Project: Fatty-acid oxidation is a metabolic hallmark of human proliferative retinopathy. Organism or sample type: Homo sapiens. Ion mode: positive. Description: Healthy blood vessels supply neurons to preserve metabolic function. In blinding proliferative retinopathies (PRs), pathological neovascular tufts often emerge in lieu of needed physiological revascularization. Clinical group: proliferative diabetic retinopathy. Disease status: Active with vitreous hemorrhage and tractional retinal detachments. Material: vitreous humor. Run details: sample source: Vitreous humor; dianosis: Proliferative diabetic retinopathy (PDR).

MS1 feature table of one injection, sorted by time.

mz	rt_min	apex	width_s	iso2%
140.996	6.23	3.6e5	2	-
224.012	6.23	2.9e5	3	-
183.986	6.23	2.8e5	3	-
111.020	6.23	2.6e5	2	-
142.962	6.23	2.5e5	2	-
213.983	6.23	2.4e5	2	-
328.915	6.23	2.4e5	2	-
141.983	6.23	2.2e5	2	-
89.507	6.23	2.2e5	2	-
328.892	6.23	1.6e5	2	-
133.927	6.23	1.5e5	2	-
142.959	6.23	1.5e5	2	-
145.954	6.23	1.3e5	2	-
162.076	6.23	1.3e5	2	-
109.022	6.23	1.3e5	2	-
142.991	6.23	1.2e5	2	-
303.884	6.23	1.1e5	2	-
170.961	6.23	1.1e5	2	-
226.012	6.23	1.1e5	2	-
112.018	6.23	1.0e5	2	-
327.206	6.23	1.9e5	4	-
245.074	6.24	3.3e5	6	-
267.170	6.24	2.5e5	3	-
101.071	6.25	9.0e5	11	-
105.954	6.25	2.1e5	19	-
637.468	6.25	2.0e5	4	-
187.999	6.25	1.3e5	8	-
262.091	6.25	1.1e5	5	-
272.258	6.26	2.3e5	3	-
432.280	6.26	1.4e5	6	-
114.066	6.26	1.2e5	5	-
112.050	6.27	3.4e5	3	-
134.032	6.27	3.1e5	3	-
110.020	6.29	1.5e6	2	-
98.512	6.29	8.6e5	2	-
184.985	6.29	7.5e5	3	-
86.096	6.29	6.5e5	2	-
154.990	6.29	5.4e5	3	-
139.963	6.29	3.3e5	3	-
181.988	6.29	3.1e5	3	-
271.274	6.29	2.9e5	4	-
287.889	6.29	2.7e5	2	-
186.981	6.29	2.7e5	3	-
213.983	6.29	1.8e5	2	-
341.352	6.29	1.7e5	3	-
158.961	6.29	1.7e5	3	-
328.915	6.29	1.5e5	2	-
111.020	6.29	1.3e5	3	-
130.966	6.29	1.3e5	4	-
128.951	6.29	1.2e5	2	-
171.993	6.29	1.1e5	3	-
172.956	6.30	1.1e6	2	-
139.988	6.30	4.9e5	2	-
131.930	6.30	3.7e5	2	-
174.953	6.30	3.7e5	2	-
86.095	6.30	3.6e5	5	-
140.962	6.30	2.1e5	3	-
205.079	6.30	1.5e5	26	-
207.149	6.30	1.3e5	3	-
445.120	6.30	1.0e5	10	-
86.096	6.31	1.2e6	3	-
235.591	6.31	7.0e5	3	-
234.773	6.31	4.2e5	3	-
80.948	6.31	2.3e5	16	-
205.050	6.31	2.3e5	5	-
234.769	6.31	2.0e5	3	-
157.133	6.31	1.4e5	22	-
236.942	6.31	1.4e5	2	-
86.095	6.32	4.0e5	2	-
257.162	6.32	2.3e5	4	-
233.438	6.32	1.3e5	2	-
623.452	6.33	2.2e5	8	-
125.986	6.34	2.2e5	78	-
205.068	6.34	1.9e5	7	-
305.157	6.35	3.8e5	26	-
154.072	6.35	2.7e5	5	-
118.065	6.36	8.5e5	24	-
206.046	6.36	2.5e5	5	-
103.956	6.37	2.1e5	8	-
184.985	6.37	3.5e5	3	-
184.064	6.37	2.0e5	5	-
214.095	6.37	1.0e5	11	-
659.481	6.38	1.2e5	5	-
217.107	6.40	6.3e5	4	-
364.121	6.40	4.3e5	2	-
146.154	6.40	1.0e5	4	-
165.113	6.41	6.3e5	13	-
122.032	6.41	6.0e5	4	-
100.050	6.42	7.6e5	3	-
172.956	6.42	7.6e5	2	-
113.964	6.42	6.5e5	2	-
159.969	6.42	5.9e5	2	-
131.930	6.42	2.1e5	2	-
174.953	6.42	2.0e5	4	-
143.959	6.42	1.8e5	5	-
287.889	6.42	1.6e5	3	-
328.915	6.42	1.1e5	3	-
292.190	6.43	1.5e6	3	-
101.071	6.43	1.1e6	6	-
142.123	6.43	3.3e5	63	-
